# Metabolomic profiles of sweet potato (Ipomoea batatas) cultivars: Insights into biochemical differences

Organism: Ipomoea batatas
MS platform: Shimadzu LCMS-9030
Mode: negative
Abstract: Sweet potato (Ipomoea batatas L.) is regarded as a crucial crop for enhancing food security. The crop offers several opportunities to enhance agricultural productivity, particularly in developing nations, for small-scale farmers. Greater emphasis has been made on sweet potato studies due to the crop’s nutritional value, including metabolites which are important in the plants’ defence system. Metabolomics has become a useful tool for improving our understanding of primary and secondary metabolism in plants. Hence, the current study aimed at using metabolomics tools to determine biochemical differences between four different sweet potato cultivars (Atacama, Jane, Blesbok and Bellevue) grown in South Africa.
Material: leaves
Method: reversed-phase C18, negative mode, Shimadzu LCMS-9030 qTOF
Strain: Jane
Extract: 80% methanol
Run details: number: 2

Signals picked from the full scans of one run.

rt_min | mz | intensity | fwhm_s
6.51 | 559.9703 | 2.1e3 | 5
6.51 | 559.7432 | 2.0e3 | 5
6.51 | 560.6125 | 1.9e3 | 4
6.51 | 643.2444 | 1.0e3 | 2
6.51 | 654.2365 | 9.6e2 | 7
6.51 | 559.9296 | 3.0e3 | 3
6.51 | 560.2256 | 2.1e3 | 4
6.51 | 559.8813 | 1.5e3 | 4
6.51 | 551.4098 | 1.4e3 | 3
6.51 | 550.4425 | 1.3e3 | 4
6.51 | 563.9757 | 1.1e3 | 4
6.51 | 683.2203 | 9.1e2 | 5
6.52 | 559.8989 | 3.4e3 | 5
6.52 | 560.0340 | 3.2e3 | 1
6.52 | 277.1482 | 2.0e3 | 3
6.52 | 561.2237 | 1.3e3 | 3
6.52 | 612.2293 | 1.1e3 | 13
6.52 | 562.1115 | 9.7e2 | 4
6.52 | 563.0136 | 9.0e2 | 7
6.52 | 563.4851 | 8.8e2 | 6
6.52 | 560.4209 | 2.2e3 | 4
6.52 | 559.2263 | 1.3e3 | 4
6.52 | 555.2876 | 1.0e3 | 5
6.52 | 561.2008 | 1.0e3 | 3
6.52 | 562.1413 | 9.9e2 | 2
6.52 | 561.4270 | 3.1e3 | 4
6.52 | 560.5861 | 2.6e3 | 4
6.52 | 559.8657 | 2.3e3 | 1
6.52 | 550.4103 | 1.6e3 | 1
6.52 | 551.4366 | 1.2e3 | 6
6.53 | 559.7086 | 1.1e3 | 1
6.53 | 559.6434 | 2.6e3 | 4
6.53 | 721.5184 | 1.6e3 | 1
6.53 | 562.9134 | 1.1e3 | 5
6.54 | 559.5291 | 2.5e3 | 5
6.54 | 737.2250 | 2.0e3 | 6
6.54 | 610.2384 | 8.9e2 | 8
6.55 | 549.4224 | 3.5e3 | 1
6.55 | 560.1264 | 1.0e3 | 2
6.55 | 562.5575 | 8.8e2 | 2
6.55 | 775.3533 | 2.4e3 | 6
6.55 | 779.3038 | 1.1e3 | 4
6.56 | 542.2512 | 2.7e3 | 6
6.56 | 792.3738 | 1.7e3 | 5
6.56 | 575.1914 | 9.8e2 | 4
6.56 | 723.5464 | 2.3e3 | 3
6.56 | 775.1801 | 1.6e3 | 6
6.56 | 773.3747 | 1.2e3 | 4
6.56 | 797.3172 | 1.1e3 | 4
6.56 | 591.2586 | 9.0e2 | 8
6.57 | 364.2500 | 2.2e3 | 6
6.57 | 689.2348 | 2.1e3 | 6
6.57 | 773.1792 | 3.3e3 | 5
6.57 | 630.3040 | 2.6e3 | 6
6.57 | 559.9188 | 1.3e3 | 4
6.57 | 540.2361 | 1.2e3 | 6
6.57 | 543.2541 | 9.1e2 | 7
6.57 | 627.2128 | 1.6e3 | 4
6.58 | 634.2465 | 3.4e3 | 7
6.58 | 723.5314 | 2.3e3 | 3
6.58 | 560.4956 | 2.1e3 | 2
6.58 | 574.1889 | 1.9e3 | 5
6.58 | 560.5734 | 1.4e3 | 4
6.58 | 559.7080 | 1.2e3 | 1
6.58 | 564.3236 | 2.7e3 | 8
6.58 | 628.2099 | 1.2e3 | 4
6.58 | 614.2891 | 1.2e3 | 5
6.58 | 777.2992 | 1.1e3 | 7
6.58 | 560.1258 | 9.5e2 | 1
6.59 | 721.5292 | 1.2e3 | 3
6.59 | 535.3142 | 1.8e3 | 4
6.59 | 554.2874 | 1.5e3 | 14
6.60 | 437.2318 | 1.5e3 | 8
6.60 | 549.4221 | 3.3e3 | 1
6.60 | 550.4437 | 1.1e3 | 3
6.60 | 561.4283 | 2.5e3 | 6
6.60 | 988.5808 | 1.4e3 | 2
6.61 | 562.4289 | 1.8e3 | 14
6.61 | 596.2870 | 1.5e3 | 19
6.61 | 633.2477 | 1.2e3 | 6
6.61 | 561.7802 | 1.2e3 | 5
6.61 | 560.8101 | 3.0e3 | 6
6.61 | 515.3140 | 2.2e3 | 6
6.61 | 596.2310 | 1.7e3 | 7
6.61 | 560.0043 | 3.0e3 | 5
6.61 | 560.2786 | 2.9e3 | 4
6.61 | 278.2207 | 2.4e3 | 6
6.61 | 550.4108 | 1.9e3 | 2
6.61 | 562.4990 | 1.4e3 | 7
6.61 | 561.8458 | 1.4e3 | 5
6.62 | 561.0043 | 3.1e3 | 6
6.62 | 603.3394 | 2.5e3 | 5
6.62 | 562.5446 | 1.8e3 | 2
6.62 | 723.5163 | 1.5e3 | 2
6.62 | 562.9135 | 1.2e3 | 4
6.62 | 560.1660 | 3.4e3 | 5
6.62 | 560.2470 | 3.2e3 | 4
6.62 | 560.8937 | 3.1e3 | 5
6.62 | 561.0694 | 3.1e3 | 6
6.62 | 560.2252 | 2.4e3 | 5
6.62 | 561.9469 | 1.5e3 | 6
6.62 | 560.6932 | 1.4e3 | 5
6.62 | 561.5825 | 1.3e3 | 4
6.62 | 556.8596 | 9.1e2 | 2
6.63 | 559.8748 | 3.0e3 | 2
6.63 | 559.5297 | 2.9e3 | 5
6.63 | 559.7250 | 2.5e3 | 5
6.63 | 560.6422 | 2.4e3 | 4
6.63 | 561.5177 | 1.8e3 | 5
6.63 | 561.5510 | 1.6e3 | 6
6.63 | 550.4013 | 1.6e3 | 4
6.63 | 561.9242 | 1.5e3 | 6
6.63 | 112.9852 | 1.1e3 | 8
6.63 | 560.5288 | 2.8e3 | 7
6.63 | 627.3010 | 2.4e3 | 6
6.63 | 562.0074 | 1.7e3 | 6
6.63 | 561.8723 | 1.4e3 | 6
6.63 | 643.2642 | 9.7e2 | 7
6.63 | 562.1419 | 9.7e2 | 4
6.63 | 563.1063 | 9.6e2 | 6
6.63 | 561.4837 | 2.6e3 | 6
6.63 | 277.1529 | 2.4e3 | 2
6.63 | 559.7433 | 2.2e3 | 4
6.63 | 563.0132 | 9.9e2 | 6
6.64 | 560.6692 | 2.2e3 | 3
6.64 | 561.1062 | 2.1e3 | 6
6.64 | 249.1498 | 1.5e3 | 5
6.64 | 562.5353 | 1.2e3 | 2
6.64 | 562.9841 | 1.1e3 | 6
6.64 | 561.7269 | 1.1e3 | 4
6.64 | 663.2373 | 8.9e2 | 4
6.64 | 597.2340 | 8.9e2 | 13
6.64 | 559.7809 | 3.2e3 | 4
6.64 | 560.1947 | 3.1e3 | 5
6.64 | 560.5569 | 2.4e3 | 5
6.64 | 560.5872 | 2.3e3 | 5
6.64 | 561.4047 | 2.1e3 | 5
6.64 | 608.2293 | 1.2e3 | 6
6.64 | 561.6297 | 1.0e3 | 6
6.64 | 560.7808 | 2.4e3 | 5
6.64 | 561.8133 | 1.4e3 | 5
6.64 | 604.3427 | 9.8e2 | 5
6.65 | 560.4220 | 2.3e3 | 5
6.65 | 551.4080 | 1.8e3 | 3
6.65 | 253.0930 | 1.2e3 | 6
6.65 | 549.5143 | 1.0e3 | 1
6.65 | 811.4698 | 1.3e3 | 5
6.65 | 570.2824 | 1.1e3 | 5
6.65 | 566.3313 | 9.7e2 | 5
6.66 | 559.8822 | 1.4e3 | 2
6.66 | 625.2988 | 1.4e3 | 6
6.66 | 549.8302 | 1.2e3 | 2
6.66 | 549.4359 | 2.9e3 | 2
6.66 | 823.4353 | 1.2e3 | 10
6.66 | 562.1128 | 1.0e3 | 6
6.66 | 561.2576 | 2.2e3 | 4
6.66 | 661.2403 | 1.2e3 | 3
6.67 | 796.3158 | 2.3e3 | 4
6.67 | 724.5234 | 1.9e3 | 2
6.67 | 559.2568 | 1.5e3 | 1
6.67 | 561.2014 | 1.5e3 | 4
6.67 | 773.3749 | 9.5e2 | 3
6.67 | 779.3043 | 9.1e2 | 3
6.67 | 716.3563 | 1.4e3 | 4
6.67 | 679.3826 | 1.2e3 | 5
6.67 | 781.3408 | 9.0e2 | 2
6.67 | 577.4121 | 3.2e3 | 1
6.67 | 325.2181 | 9.3e2 | 5
6.68 | 777.3015 | 1.1e3 | 5
6.68 | 560.0246 | 1.9e3 | 3
6.68 | 527.2544 | 1.2e3 | 10
6.69 | 577.9902 | 1.6e3 | 1
6.69 | 577.7274 | 1.6e3 | 2
6.69 | 559.7116 | 1.3e3 | 3
6.69 | 560.1246 | 1.2e3 | 3
6.69 | 559.7977 | 1.2e3 | 1
6.70 | 577.5272 | 1.7e3 | 2
6.70 | 729.2199 | 9.3e2 | 2
6.70 | 593.4118 | 2.8e3 | 2
6.70 | 560.5985 | 1.0e3 | 1
6.70 | 681.1964 | 9.2e2 | 2
6.70 | 559.5668 | 1.4e3 | 1
6.70 | 594.3877 | 1.1e3 | 2
6.70 | 559.5434 | 9.8e2 | 2
6.71 | 535.3139 | 1.8e3 | 5
6.71 | 662.2564 | 1.6e3 | 11
6.71 | 293.2127 | 1.6e3 | 6
6.71 | 723.5275 | 1.5e3 | 1
6.71 | 580.8940 | 1.5e3 | 14
6.71 | 574.6551 | 1.2e3 | 2
6.71 | 635.2309 | 3.4e3 | 15
6.71 | 560.4634 | 3.0e3 | 1
6.71 | 580.4336 | 2.2e3 | 14
6.71 | 560.4323 | 1.7e3 | 3
6.71 | 593.3927 | 1.4e3 | 3
6.71 | 579.8356 | 1.2e3 | 1
6.71 | 725.2025 | 8.9e2 | 4
6.72 | 298.1566 | 1.3e3 | 10
6.72 | 134.8943 | 3.3e3 | 16
6.72 | 578.7332 | 3.0e3 | 14
6.72 | 578.7615 | 2.7e3 | 16
6.72 | 580.4751 | 1.8e3 | 14
6.72 | 594.4220 | 1.2e3 | 2
6.72 | 574.9673 | 9.6e2 | 2
6.72 | 579.5959 | 9.1e2 | 3
6.72 | 578.4775 | 3.0e3 | 13
6.72 | 579.8000 | 1.8e3 | 10
6.72 | 559.4279 | 1.2e3 | 6
6.72 | 581.4462 | 9.4e2 | 13
6.73 | 578.7017 | 3.1e3 | 14
6.73 | 693.1994 | 2.1e3 | 9
6.73 | 580.0312 | 2.0e3 | 6
6.73 | 579.8063 | 1.7e3 | 2
6.73 | 580.7779 | 9.5e2 | 6
6.73 | 577.6874 | 3.3e3 | 13
6.73 | 581.0310 | 1.1e3 | 15
6.73 | 629.2287 | 2.7e3 | 6
6.73 | 578.6463 | 2.5e3 | 15
6.73 | 580.3983 | 2.0e3 | 14
6.73 | 662.2652 | 1.2e3 | 2
6.73 | 562.4648 | 1.1e3 | 2
6.73 | 575.0702 | 1.1e3 | 2
6.73 | 598.2925 | 9.2e2 | 6
6.74 | 581.0037 | 1.3e3 | 5
6.74 | 574.9892 | 9.5e2 | 1
6.75 | 578.5336 | 2.9e3 | 14
6.75 | 578.6200 | 2.7e3 | 12
6.75 | 580.0960 | 2.6e3 | 3
6.75 | 577.6073 | 2.3e3 | 5
6.75 | 580.9741 | 1.8e3 | 6
6.75 | 637.2270 | 1.1e3 | 18
6.75 | 691.3530 | 9.3e2 | 6
6.76 | 786.3311 | 1.4e3 | 5
6.76 | 630.2305 | 1.2e3 | 5
6.76 | 578.5895 | 3.0e3 | 14
6.76 | 597.2896 | 1.7e3 | 7
6.76 | 574.6759 | 1.1e3 | 2
6.76 | 579.4166 | 3.2e3 | 17
6.76 | 574.7029 | 1.2e3 | 2
6.76 | 478.2853 | 9.5e2 | 3
6.77 | 580.5116 | 1.4e3 | 15
6.77 | 136.8915 | 1.4e3 | 16
6.77 | 578.5629 | 3.4e3 | 13
6.77 | 732.2068 | 1.4e3 | 14
6.77 | 580.5837 | 1.3e3 | 6
6.77 | 580.2271 | 9.2e2 | 3
6.77 | 577.7089 | 3.5e3 | 9
6.77 | 577.0018 | 2.3e3 | 2
6.78 | 645.3912 | 1.6e3 | 1
6.78 | 574.7649 | 9.1e2 | 2
6.78 | 579.3589 | 2.0e3 | 14
6.78 | 581.0609 | 1.0e3 | 15
6.78 | 581.3571 | 9.6e2 | 6
6.79 | 579.5426 | 2.3e3 | 13
6.79 | 580.0035 | 2.0e3 | 14
6.79 | 579.6216 | 1.4e3 | 6
6.79 | 680.1983 | 1.1e3 | 13
6.79 | 718.1934 | 1.9e3 | 18
6.79 | 594.4074 | 1.5e3 | 1
6.79 | 580.9267 | 1.4e3 | 14
6.79 | 576.8850 | 1.2e3 | 2
6.79 | 661.2620 | 3.1e3 | 11
6.79 | 733.2021 | 9.1e2 | 8
6.80 | 565.2700 | 1.6e3 | 15
6.80 | 582.2815 | 1.1e3 | 11
6.80 | 579.6529 | 9.7e2 | 3
6.80 | 577.5459 | 3.2e3 | 2
6.81 | 576.8525 | 1.4e3 | 2
6.81 | 714.2484 | 1.4e3 | 14
6.81 | 579.8771 | 2.8e3 | 7
6.81 | 561.4655 | 1.2e3 | 1
6.82 | 593.4112 | 3.1e3 | 2
6.82 | 731.2039 | 2.6e3 | 15
6.82 | 713.2447 | 3.5e3 | 20
6.82 | 645.3914 | 1.1e3 | 1
6.82 | 747.1836 | 9.1e2 | 10
6.82 | 697.2284 | 1.9e3 | 19
6.82 | 580.2000 | 1.2e3 | 5
6.82 | 562.4460 | 1.1e3 | 2
6.83 | 594.3877 | 9.2e2 | 3
6.83 | 579.9729 | 2.3e3 | 14
6.83 | 719.1942 | 1.5e3 | 8
6.83 | 593.4263 | 1.4e3 | 2
6.83 | 579.5090 | 2.2e3 | 14
6.84 | 577.6074 | 2.2e3 | 3
6.84 | 717.1881 | 3.3e3 | 18
6.84 | 579.4746 | 2.4e3 | 16
6.84 | 576.9083 | 1.4e3 | 1
6.84 | 580.5479 | 1.3e3 | 14
6.84 | 348.2548 | 1.1e3 | 4
6.85 | 679.1960 | 3.2e3 | 14
6.85 | 581.3915 | 1.1e3 | 10
6.85 | 574.3858 | 9.4e2 | 2
6.85 | 678.1978 | 2.5e3 | 12
6.85 | 681.1930 | 1.4e3 | 14
6.85 | 578.6729 | 2.2e3 | 4
6.85 | 580.0621 | 1.7e3 | 15
6.85 | 580.1666 | 1.5e3 | 3
6.85 | 579.7385 | 1.4e3 | 6
6.85 | 580.8663 | 1.2e3 | 3
6.85 | 581.5524 | 9.8e2 | 14
6.86 | 577.6263 | 3.4e3 | 13
6.86 | 781.2327 | 1.4e3 | 13
6.86 | 576.5926 | 1.2e3 | 2
6.86 | 200.8585 | 1.0e3 | 12
6.86 | 299.2594 | 1.7e3 | 8
6.86 | 579.8286 | 3.3e3 | 3
6.86 | 576.3317 | 2.3e3 | 7
6.86 | 579.9411 | 2.3e3 | 14
6.86 | 555.2719 | 1.0e3 | 7
6.86 | 581.0928 | 1.0e3 | 14
6.87 | 575.1918 | 2.3e3 | 7
6.87 | 580.1366 | 1.8e3 | 5
6.87 | 579.7719 | 1.6e3 | 6
6.87 | 575.0908 | 9.3e2 | 3
6.87 | 579.8564 | 2.5e3 | 2
6.87 | 580.8434 | 1.1e3 | 3
6.87 | 771.3129 | 2.5e3 | 5
6.87 | 579.7058 | 1.7e3 | 11
6.88 | 578.3661 | 3.1e3 | 5
6.88 | 689.3535 | 3.1e3 | 6
6.88 | 575.2559 | 1.0e3 | 4
6.88 | 629.2281 | 1.8e3 | 6
6.89 | 767.3702 | 1.4e3 | 6
6.89 | 578.0048 | 2.4e3 | 2
6.89 | 544.2664 | 2.6e3 | 6
6.90 | 654.3803 | 1.6e3 | 6
6.90 | 579.5756 | 1.3e3 | 5
6.90 | 574.2576 | 1.3e3 | 3
6.90 | 573.2933 | 1.2e3 | 12
6.90 | 787.3327 | 9.6e2 | 6
6.90 | 577.8478 | 1.7e3 | 3
6.90 | 691.3518 | 1.3e3 | 5
6.91 | 545.2702 | 9.2e2 | 5
6.92 | 279.1638 | 2.5e3 | 11
6.92 | 478.2850 | 2.1e3 | 6
6.92 | 662.2553 | 1.2e3 | 4
6.92 | 578.8735 | 2.8e3 | 4
6.92 | 504.2459 | 1.5e3 | 10
6.92 | 995.6129 | 1.1e3 | 3
6.92 | 545.2702 | 9.2e2 | 5
6.93 | 772.3158 | 1.1e3 | 6
6.93 | 564.4735 | 1.4e3 | 2
6.93 | 579.5913 | 1.4e3 | 2
6.93 | 594.4308 | 1.2e3 | 1
6.94 | 594.3901 | 1.2e3 | 2
6.94 | 506.2615 | 3.0e3 | 8
6.94 | 578.8502 | 2.1e3 | 5
6.94 | 578.5527 | 1.6e3 | 6
6.94 | 605.2317 | 1.3e3 | 14
6.94 | 594.4208 | 1.3e3 | 3
6.95 | 578.3773 | 1.9e3 | 5
6.95 | 515.3233 | 1.6e3 | 7
6.95 | 576.9957 | 1.4e3 | 2
6.95 | 515.7018 | 1.0e3 | 11
6.95 | 613.3011 | 9.7e2 | 7
6.96 | 474.3820 | 1.6e3 | 2
6.96 | 553.3015 | 1.3e3 | 2
6.96 | 615.2477 | 9.8e2 | 6
6.96 | 564.4537 | 1.1e3 | 8
6.96 | 573.2463 | 9.2e2 | 5
6.96 | 552.3023 | 1.7e3 | 7
6.96 | 279.2330 | 1.0e3 | 7
6.97 | 542.2514 | 2.7e3 | 9
6.97 | 579.8318 | 8.8e2 | 2
6.97 | 577.0762 | 3.5e3 | 1
6.97 | 577.7283 | 1.9e3 | 2
6.98 | 577.8844 | 1.8e3 | 1
6.98 | 561.4467 | 1.1e3 | 6
6.98 | 515.2003 | 1.5e3 | 12
6.98 | 543.2542 | 9.2e2 | 12
6.99 | 577.5143 | 2.4e3 | 2
6.99 | 578.0379 | 1.6e3 | 3
6.99 | 577.8478 | 1.2e3 | 2
6.99 | 593.4139 | 2.5e3 | 1
6.99 | 500.2723 | 1.8e3 | 7
6.99 | 604.2356 | 1.4e3 | 7
7.00 | 561.4768 | 1.3e3 | 1
7.00 | 531.1466 | 1.1e3 | 13
7.00 | 662.2651 | 1.6e3 | 7
7.00 | 577.5656 | 1.4e3 | 2
7.00 | 594.3979 | 9.2e2 | 2
7.01 | 543.1470 | 9.9e2 | 14
7.01 | 572.2974 | 1.3e3 | 6
7.01 | 499.2089 | 2.2e3 | 15
7.01 | 577.9252 | 1.3e3 | 1
7.01 | 579.1985 | 1.1e3 | 3
7.01 | 555.2715 | 1.0e3 | 11
7.02 | 679.3928 | 9.4e2 | 6
7.02 | 577.5553 | 9.4e2 | 2
7.02 | 577.4143 | 3.4e3 | 3
7.02 | 577.4456 | 2.2e3 | 2
7.02 | 577.1922 | 1.3e3 | 1
7.03 | 519.2699 | 8.8e2 | 3
7.03 | 578.3754 | 8.8e2 | 2
7.03 | 593.4395 | 1.3e3 | 3
7.04 | 511.2091 | 1.6e3 | 11
7.04 | 443.3454 | 1.4e3 | 4
7.05 | 593.4074 | 2.0e3 | 4
7.05 | 445.2288 | 1.9e3 | 15
